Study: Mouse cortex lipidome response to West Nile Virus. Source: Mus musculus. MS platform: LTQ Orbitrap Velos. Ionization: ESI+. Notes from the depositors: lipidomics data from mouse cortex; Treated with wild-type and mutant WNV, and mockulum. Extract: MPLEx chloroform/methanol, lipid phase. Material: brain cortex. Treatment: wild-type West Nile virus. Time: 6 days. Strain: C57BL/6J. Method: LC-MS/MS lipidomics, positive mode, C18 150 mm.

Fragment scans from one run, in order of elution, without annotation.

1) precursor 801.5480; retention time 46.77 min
184.1900=22
219.0993=84
269.3286=31
451.3644=42
532.2704=59
616.4404=24
617.5182=24
645.3718=38
676.4855=49
747.4822=66
760.3290=28
769.8619=27
783.8575=100
784.6064=47

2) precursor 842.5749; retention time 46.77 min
137.1681=3
148.1063=4
184.0728=100
198.9733=13
339.2901=5
393.6967=4
453.7020=3
460.9408=3
465.3636=4
587.8094=4
612.4039=4
619.4697=4
625.5107=7
682.5078=4

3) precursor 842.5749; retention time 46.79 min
183.9461=7
198.8226=9
532.4073=10
607.4850=7
625.5454=100
657.6366=15
683.7725=7
701.7291=14
718.5750=7
744.5018=15
782.7390=7
783.6515=19
833.2871=18
842.5718=85

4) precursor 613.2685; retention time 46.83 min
157.0919=8
159.0547=9
187.1185=2
313.2937=18
325.3841=12
327.3114=100
328.0387=5
339.3537=34
347.2793=2
381.3346=8
384.9494=4
386.2139=5
553.4633=4
557.1656=7

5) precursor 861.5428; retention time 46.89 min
381.2787=2
601.6324=13
675.6506=11
676.5958=100
721.5895=4
742.3423=3
763.5348=21
770.7773=3
776.5760=4
786.7057=2
801.9277=3
802.7338=8
803.6169=9
843.5604=15

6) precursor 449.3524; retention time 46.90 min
99.0877=13
141.1267=50
142.0526=27
289.0433=53
290.0932=62
291.1230=100
335.4167=8
337.3412=5
361.3998=6
404.3878=18
413.3846=8
431.3780=83
432.4128=46
433.0405=13

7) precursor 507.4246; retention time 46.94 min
227.1961=5
253.0404=13
335.1701=12
343.2241=8
409.1593=11
421.4474=13
462.2926=7
464.2093=11
471.7102=8
478.2185=4
479.5641=5
489.4875=100
490.5455=5

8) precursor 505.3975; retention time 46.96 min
184.1239=16
235.2467=34
288.2270=18
301.1785=27
351.7505=23
433.5144=16
443.7822=15
445.3011=30
460.4422=55
469.4584=22
473.5097=40
487.4660=32
488.4083=100
496.9995=17

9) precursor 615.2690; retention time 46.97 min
239.1929=19
240.2141=7
241.2479=5
340.0295=4
341.0616=2
342.0326=12
570.2791=28
596.6198=6
598.1710=100

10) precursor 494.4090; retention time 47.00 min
256.2172=9
343.2914=14
344.2749=22
422.8735=17
437.5174=29
439.2393=30
440.3309=7
449.3737=100
476.5523=19
477.5283=67
478.2125=12

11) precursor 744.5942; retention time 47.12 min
179.0466=15
184.0728=100
185.0753=17
261.0642=12
264.2685=21
324.8204=14
436.7135=15
539.0717=55
561.1965=15
561.5029=43
603.5183=13
685.4871=16

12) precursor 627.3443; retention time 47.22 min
167.0600=3
199.2508=3
201.1935=4
238.1091=3
239.2728=3
285.2025=3
286.2553=6
324.2859=5
339.3170=4
340.3643=11
341.2968=86
342.2645=100
343.3563=48
553.6909=3
